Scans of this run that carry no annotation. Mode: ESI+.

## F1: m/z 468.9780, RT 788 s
m/z Int.
169.013 0.22
174.068 0.50
175.076 0.15
186.016 0.10
187.024 0.01
208.037 0.01
209.045 0.02
233.045 0.02
296.068 0.01
299.965 0.01
300.972 0.04
324.063 0.02
325.069 0.01
326.952 0.06
327.050 0.02
341.066 0.02
342.075 0.02
468.978 1.00

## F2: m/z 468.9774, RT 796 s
m/z Int.
169.013 0.26
170.017 0.02
174.068 0.62
175.075 0.19
176.078 0.02
186.016 0.11
187.023 0.02
208.037 0.01
209.045 0.02
233.044 0.02
300.972 0.05
324.063 0.03
325.071 0.01
326.951 0.06
327.049 0.02
341.066 0.02
342.073 0.03
468.978 1.00

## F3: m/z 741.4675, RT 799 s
m/z Int.
81.000 0.06
133.100 0.04
231.247 0.04
233.279 0.04
378.686 0.04
395.377 0.04
432.370 0.04
433.202 0.04
443.290 0.05
487.565 0.04
515.024 0.04
528.902 0.04
547.784 0.04
569.318 0.04
576.230 0.04
663.435 0.21
681.447 0.54
741.467 1.00

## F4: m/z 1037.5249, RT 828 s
m/z Int.
161.069 0.07
205.097 0.14
249.085 0.08
309.107 0.07
575.362 0.07
593.377 0.21
611.390 1.00
612.388 0.10
725.414 0.06
743.431 0.68
744.432 0.07

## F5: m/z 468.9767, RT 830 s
m/z Int.
146.072 0.01
169.013 0.24
174.067 0.46
175.075 0.14
186.016 0.09
187.023 0.01
193.049 0.02
208.036 0.01
209.044 0.01
233.043 0.01
296.066 0.01
300.971 0.04
324.063 0.02
326.951 0.05
327.049 0.03
341.065 0.02
342.071 0.03
468.978 1.00

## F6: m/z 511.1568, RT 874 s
m/z Int.
56.033 0.05
70.065 0.05
119.085 0.08
133.101 0.06
135.080 0.05
138.145 0.06
147.080 0.06
218.234 0.06
249.749 0.06
287.961 0.10
340.186 0.06
349.245 0.06
490.572 0.06
492.360 0.07
511.157 1.00

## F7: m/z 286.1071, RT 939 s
m/z Int.
241.104 0.04
242.112 0.06
258.076 0.04
268.096 0.53
286.105 1.00

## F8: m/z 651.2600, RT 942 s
m/z Int.
119.025 0.01
308.090 0.02
309.091 0.02
336.120 0.64
337.124 1.00
338.126 0.65
338.166 0.01

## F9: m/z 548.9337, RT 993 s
m/z Int.
169.013 0.09
174.068 0.18
175.075 0.08
186.016 0.12
299.964 0.29
300.972 0.15
326.952 0.01
341.067 0.01
342.074 0.02
467.972 0.03
468.978 1.00

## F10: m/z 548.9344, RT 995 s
m/z Int.
104.106 0.01
169.013 0.10
174.067 0.19
175.075 0.07
186.016 0.12
299.964 0.33
300.972 0.16
324.061 0.01
326.950 0.02
341.063 0.02
342.073 0.02
467.967 0.02
468.978 1.00

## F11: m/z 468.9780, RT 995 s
m/z Int.
69.070 0.04
149.023 0.19
167.034 0.03
169.013 0.23
174.068 0.45
175.075 0.15
186.016 0.10
217.085 0.01
235.096 0.05
259.115 0.05
300.971 0.04
324.063 0.02
325.069 0.02
326.951 0.06
327.050 0.02
341.067 0.02
342.074 0.01
468.978 1.00

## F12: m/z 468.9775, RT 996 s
m/z Int.
69.070 0.03
149.023 0.17
167.034 0.03
169.013 0.24
174.067 0.53
175.075 0.17
186.016 0.08
208.037 0.02
209.044 0.02
235.095 0.04
259.115 0.06
300.973 0.05
324.062 0.03
326.951 0.06
327.050 0.02
341.067 0.02
342.073 0.02
468.977 1.00

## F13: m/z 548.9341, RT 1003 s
m/z Int.
169.013 0.09
174.067 0.17
175.075 0.06
186.016 0.13
299.964 0.32
300.972 0.17
324.063 0.02
326.951 0.02
341.064 0.01
342.072 0.01
467.968 0.02
468.978 1.00

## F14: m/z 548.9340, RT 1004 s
m/z Int.
169.013 0.09
174.067 0.17
175.075 0.06
186.016 0.11
299.964 0.31
300.972 0.17
324.061 0.02
326.950 0.02
341.064 0.02
342.070 0.02
467.969 0.02
468.978 1.00

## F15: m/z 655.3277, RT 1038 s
m/z Int.
180.174 0.04
207.238 0.04
229.045 0.05
237.729 0.04
308.678 0.04
354.289 0.04
383.168 0.15
434.053 0.04
441.208 0.14
451.227 0.07
509.272 0.07
527.281 0.04
538.996 0.04
539.565 0.04
542.967 0.04
603.951 0.05
610.790 0.04
655.328 1.00

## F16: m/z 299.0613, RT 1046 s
m/z Int.
143.085 0.76
183.116 0.67
197.132 0.94
211.148 0.56
215.105 0.63
225.126 0.72
229.121 0.71
239.107 0.62
239.142 0.95
243.137 0.60
253.158 1.00
253.195 0.61
257.151 0.70
257.188 0.66
271.169 0.70
271.204 0.62
281.189 0.66
282.142 0.86

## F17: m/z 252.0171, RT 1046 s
m/z Int.
64.952 0.26
83.090 0.41
88.996 0.26
119.022 0.42
123.854 0.28
124.019 0.28
126.986 0.29
146.010 0.24
152.019 0.31
163.074 0.61
204.043 0.25
205.085 0.47
209.886 0.34
210.136 0.41
229.000 1.00
234.149 0.54
237.110 0.87

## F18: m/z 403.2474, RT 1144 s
m/z Int.
95.085 1.00
107.085 0.19
109.064 0.15
109.101 0.37
119.085 0.17
123.080 0.20
133.101 0.38
135.080 0.16
137.096 0.70
149.096 0.26
151.075 0.42
161.132 0.19
169.086 0.84
195.101 0.16
215.142 0.16
229.159 0.22
385.238 0.22
403.244 0.67

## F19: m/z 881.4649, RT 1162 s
m/z Int.
58.916 0.04
64.956 0.04
159.012 0.04
161.096 0.04
171.114 0.04
234.867 0.03
317.820 0.04
386.810 0.04
414.788 0.04
482.467 0.04
510.972 0.04
539.297 0.08
572.436 0.04
662.546 0.03
684.380 0.04
774.305 0.04
837.467 0.12
881.465 1.00

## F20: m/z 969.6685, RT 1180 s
m/z Int.
65.991 0.06
74.911 0.06
78.960 0.07
95.893 0.06
210.920 0.07
269.933 0.07
283.892 0.06
502.996 0.07
656.435 0.07
722.745 0.07
747.631 0.06
969.671 1.00

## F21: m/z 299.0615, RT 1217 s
m/z Int.
123.124 0.35
138.967 0.43
159.116 0.78
177.016 0.37
253.159 0.67
253.196 0.66
271.109 0.45
271.206 0.53
274.078 0.38
285.028 1.00

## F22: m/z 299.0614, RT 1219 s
m/z Int.
67.887 0.58
68.031 0.49
79.100 0.54
86.001 0.54
87.940 0.61
101.011 0.58
171.118 0.71
173.096 0.89
211.148 0.65
215.146 0.71
217.249 0.55
239.143 1.00
239.180 0.88
285.028 0.92

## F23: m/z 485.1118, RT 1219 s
m/z Int.
56.978 0.04
109.101 0.08
116.071 0.04
194.098 0.05
244.150 0.04
339.842 0.05
344.892 0.05
393.961 0.04
425.308 0.05
449.265 0.12
485.112 1.00

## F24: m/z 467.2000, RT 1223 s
m/z Int.
56.987 0.01
62.982 0.05
77.906 0.01
95.022 0.01
97.075 0.01
130.849 0.01
135.116 0.01
187.149 0.01
198.965 1.00
212.027 0.01
219.174 0.01
224.944 0.04
242.955 0.56
256.779 0.02
311.090 0.71
337.073 0.02
355.080 0.81
467.205 0.27

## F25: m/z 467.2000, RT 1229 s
m/z Int.
62.982 0.04
95.085 0.01
119.085 0.01
198.965 1.00
216.975 0.02
224.944 0.03
242.954 0.56
311.090 0.64
315.763 0.01
329.100 0.01
337.068 0.02
355.079 0.73
375.237 0.01
467.204 0.24

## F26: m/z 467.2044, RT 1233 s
m/z Int.
62.982 0.04
121.995 0.01
126.943 0.01
198.965 1.00
224.943 0.03
242.954 0.55
311.090 0.69
329.100 0.02
337.069 0.01
355.080 0.78
467.205 0.27

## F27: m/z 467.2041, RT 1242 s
m/z Int.
62.981 0.04
126.943 0.01
198.965 1.00
198.988 0.03
216.974 0.02
224.944 0.05
242.954 0.59
311.090 0.74
329.099 0.02
337.068 0.02
355.080 0.83
467.205 0.28

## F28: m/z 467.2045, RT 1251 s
m/z Int.
62.981 0.06
198.965 1.00
216.974 0.02
224.944 0.04
242.954 0.53
311.090 0.67
329.102 0.01
337.071 0.02
355.080 0.76
467.204 0.25

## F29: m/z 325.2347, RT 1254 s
m/z Int.
50.017 0.01
51.055 0.01
52.042 0.01
109.883 0.01
128.940 0.01
133.862 0.01
209.118 0.04
236.286 0.01
237.111 0.03
250.303 0.01
293.206 0.01
312.074 0.01
325.235 1.00

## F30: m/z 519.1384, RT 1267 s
m/z Int.
91.057 0.21
114.073 0.03
149.045 0.16
167.055 0.41
223.062 0.04
225.043 0.08
227.022 0.01
239.095 0.09
266.998 0.01
281.051 0.11
283.031 0.09
285.008 0.02
299.062 1.00
324.985 0.02
326.963 0.02
344.977 0.28
355.070 0.02
359.028 0.07

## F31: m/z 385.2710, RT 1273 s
m/z Int.
61.013 0.02
81.070 0.03
89.954 0.02
95.085 0.03
95.916 0.02
99.080 0.02
109.101 0.03
131.086 0.02
135.053 0.01
135.116 0.02
149.133 0.02
172.910 0.02
236.033 0.02
247.242 0.02
277.978 0.01
342.836 0.02
369.211 0.01
385.267 1.00

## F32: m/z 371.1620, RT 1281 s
m/z Int.
70.910 0.07
84.019 0.07
89.060 0.09
91.057 0.27
92.130 0.07
156.092 0.08
207.963 0.07
208.147 0.07
221.809 0.07
235.242 0.07
268.264 0.07
268.979 0.11
283.136 0.08
285.009 0.24
313.160 0.12
359.998 0.13
371.165 1.00

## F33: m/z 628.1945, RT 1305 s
m/z Int.
91.924 0.06
103.978 0.06
111.989 0.06
137.143 0.07
144.102 0.17
215.889 0.06
225.962 0.06
236.149 1.00
264.991 0.09
320.677 0.06
332.366 0.06
343.371 0.06
400.305 0.12
418.317 0.57
428.339 0.26
446.346 0.96
543.866 0.06

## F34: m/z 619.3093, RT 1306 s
m/z Int.
58.036 0.01
142.937 0.01
150.979 0.01
181.090 0.01
192.134 0.01
212.797 0.01
233.091 0.01
239.085 0.02
265.101 0.02
309.124 0.01
487.722 0.01
495.606 0.01
499.359 0.33
500.361 0.05
539.356 0.05
540.354 0.01
614.268 0.01
619.308 1.00

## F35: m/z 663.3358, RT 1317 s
m/z Int.
59.064 0.01
60.906 0.01
68.087 0.02
89.113 0.01
109.989 0.01
113.089 0.01
138.982 0.01
208.811 0.01
229.790 0.01
251.843 0.01
283.113 0.02
361.093 0.01
439.207 0.01
484.871 0.02
543.386 0.31
544.391 0.03
663.335 1.00

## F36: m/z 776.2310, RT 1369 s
m/z Int.
91.057 0.60
149.044 0.10
167.055 0.23
223.063 0.30
225.043 0.29
227.020 0.05
266.907 0.05
268.979 0.25
281.050 0.12
285.009 0.51
299.062 1.00
303.021 0.20
344.976 0.05
355.070 0.45
359.028 0.64
373.079 0.08
402.292 0.05
523.502 0.05

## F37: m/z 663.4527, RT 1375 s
m/z Int.
307.108 0.02
327.078 0.05
363.171 0.01
383.140 0.26
439.202 0.74
495.265 1.00
551.327 0.07

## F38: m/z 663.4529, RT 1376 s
m/z Int.
57.070 0.02
147.117 0.01
307.110 0.02
327.077 0.04
363.169 0.02
383.140 0.28
439.203 0.77
440.205 0.01
495.265 1.00
496.269 0.02
551.328 0.06

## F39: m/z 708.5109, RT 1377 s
m/z Int.
72.927 0.03
89.993 0.03
132.174 0.03
136.969 0.03
153.081 0.03
227.200 0.86
236.147 0.05
328.078 0.04
382.246 0.03
383.141 0.05
438.456 0.03
439.202 0.30
446.919 0.03
495.265 1.00
537.778 0.03
551.328 0.22
562.330 0.03
588.783 0.03

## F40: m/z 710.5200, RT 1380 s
m/z Int.
82.954 0.04
89.111 0.04
152.020 0.05
152.885 0.05
378.414 0.04
384.144 0.06
388.829 0.05
439.202 0.09
440.208 0.35
441.209 0.24
468.493 0.05
495.266 0.24
496.269 0.89
497.273 1.00
548.613 0.05
552.326 0.17
553.334 0.26
647.399 0.05

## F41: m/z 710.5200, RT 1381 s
m/z Int.
66.906 0.05
112.875 0.07
314.148 0.05
384.145 0.09
439.202 0.12
439.471 0.05
440.205 0.34
441.210 0.19
479.233 0.10
495.267 0.14
496.269 0.79
497.273 1.00
535.295 0.13
552.329 0.13
553.335 0.26
591.353 0.11
613.709 0.05
647.420 0.10

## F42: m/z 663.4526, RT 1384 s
m/z Int.
57.070 0.01
147.117 0.01
251.047 0.01
307.107 0.02
327.078 0.05
363.171 0.02
383.140 0.27
439.203 0.79
440.206 0.03
495.265 1.00
496.269 0.04
551.328 0.07

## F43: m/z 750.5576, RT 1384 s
m/z Int.
71.085 0.11
85.100 0.11
115.971 0.04
195.809 0.05
197.224 0.04
209.080 0.04
327.077 0.94
342.728 0.04
369.315 0.04
439.422 0.04
453.218 1.00
484.244 0.04
494.227 0.04
499.247 0.05
501.766 0.05
526.401 0.05
579.361 0.43
705.485 0.07

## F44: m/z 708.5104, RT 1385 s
m/z Int.
236.148 0.01
327.078 0.02
328.081 0.02
363.172 0.01
383.141 0.05
439.203 0.35
495.265 1.00
551.328 0.21
607.387 0.01

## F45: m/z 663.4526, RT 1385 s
m/z Int.
307.109 0.01
327.078 0.04
363.171 0.02
383.140 0.26
439.203 0.78
495.265 1.00
551.328 0.07

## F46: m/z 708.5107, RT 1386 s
m/z Int.
236.148 0.02
383.140 0.06
401.490 0.01
439.203 0.39
495.266 1.00
551.328 0.22
607.386 0.02
705.354 0.01

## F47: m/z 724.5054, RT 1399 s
m/z Int.
68.991 0.04
87.898 0.04
189.930 0.04
232.903 0.04
327.076 0.04
334.655 0.04
383.138 0.13
437.185 0.06
439.202 0.47
455.196 0.23
473.203 0.04
493.249 0.40
495.264 0.30
511.260 1.00
529.267 0.04
549.311 0.21
551.323 0.04
567.323 0.20

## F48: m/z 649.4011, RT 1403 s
m/z Int.
136.110 0.06
175.112 0.16
212.904 0.08
240.960 0.06
251.047 0.09
307.109 0.46
331.109 0.63
363.171 0.57
383.143 0.10
387.172 1.00
425.152 0.11
439.204 0.28
459.341 0.06
481.215 0.31
495.265 0.28
537.275 0.36
552.292 0.06
616.315 0.06

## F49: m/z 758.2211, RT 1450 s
m/z Int.
91.057 0.41
149.045 0.19
167.055 0.54
221.084 0.06
225.043 0.26
227.023 0.06
239.095 0.34
268.979 0.06
281.050 0.12
285.010 0.13
299.062 1.00
303.020 0.06
341.016 0.07
342.998 0.07
344.977 0.29
355.070 0.10
359.028 0.62
415.036 0.06

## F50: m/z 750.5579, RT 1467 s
m/z Int.
60.980 0.06
71.085 0.12
85.100 0.11
137.128 0.05
158.032 0.05
164.968 0.06
181.149 0.05
208.185 0.06
247.947 0.05
251.046 0.05
308.167 0.05
319.291 0.05
322.731 0.05
327.078 1.00
372.290 0.05
386.869 0.05
453.219 0.88
579.359 0.33

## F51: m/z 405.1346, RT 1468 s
m/z Int.
115.964 0.93
128.000 0.10
130.999 0.08
133.974 1.00
139.999 0.07
140.995 0.07
142.999 0.12
145.016 0.33
155.036 0.09
155.995 0.18
156.990 0.17
159.030 0.07
161.010 0.12
173.046 0.16
211.099 0.14
213.931 0.19
231.941 0.33
241.109 0.09

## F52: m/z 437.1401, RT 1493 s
m/z Int.
116.972 0.16
191.036 0.55
203.037 0.15
205.052 0.34
207.031 0.42
208.039 0.16
231.070 0.14
232.076 0.41
233.083 1.00
246.091 0.79
247.099 0.30
249.078 0.17
273.115 0.20
274.123 0.17
311.152 0.17
334.167 0.68
414.124 0.34
432.134 0.62

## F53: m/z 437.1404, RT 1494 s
m/z Int.
191.037 0.53
205.052 0.27
207.031 0.40
217.053 0.14
219.068 0.17
231.070 0.14
232.076 0.51
233.083 1.00
246.091 0.78
247.099 0.24
249.079 0.15
273.116 0.16
274.123 0.18
311.151 0.14
334.168 0.58
409.119 0.14
414.125 0.29
432.135 0.57

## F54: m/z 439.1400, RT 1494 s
m/z Int.
193.032 0.59
207.047 0.23
209.027 0.40
221.063 0.15
233.062 0.16
233.082 0.18
234.071 0.45
235.079 1.00
248.087 0.75
249.094 0.18
251.074 0.17
275.110 0.20
276.118 0.18
313.146 0.14
336.163 0.58
411.114 0.17
416.120 0.31
434.131 0.76

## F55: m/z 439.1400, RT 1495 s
m/z Int.
118.967 0.16
193.032 0.61
207.047 0.25
209.027 0.39
210.035 0.18
220.055 0.17
221.063 0.29
233.063 0.21
233.083 0.19
234.071 0.69
235.079 1.00
248.086 0.92
249.094 0.19
276.118 0.23
288.985 0.16
336.163 0.55
416.121 0.33
434.130 0.75

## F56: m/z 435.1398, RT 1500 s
m/z Int.
91.054 0.06
131.085 0.04
209.025 0.04
267.081 0.04
269.099 0.06
285.092 0.04
351.073 0.06
367.066 0.12
369.082 0.36
379.089 0.05
387.092 0.06
389.108 0.42
392.095 0.03
394.111 0.05
407.119 1.00
412.124 0.37
430.134 0.22
435.140 0.05

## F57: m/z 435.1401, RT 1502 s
m/z Int.
91.054 0.05
131.085 0.03
267.084 0.04
269.097 0.06
349.054 0.04
351.071 0.06
365.071 0.03
367.065 0.12
369.082 0.32
371.099 0.04
379.088 0.04
387.093 0.06
389.107 0.37
394.114 0.03
407.118 1.00
412.123 0.36
430.134 0.21
435.138 0.03

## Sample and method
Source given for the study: environmental samples
Acquired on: Q Exactive
Preparation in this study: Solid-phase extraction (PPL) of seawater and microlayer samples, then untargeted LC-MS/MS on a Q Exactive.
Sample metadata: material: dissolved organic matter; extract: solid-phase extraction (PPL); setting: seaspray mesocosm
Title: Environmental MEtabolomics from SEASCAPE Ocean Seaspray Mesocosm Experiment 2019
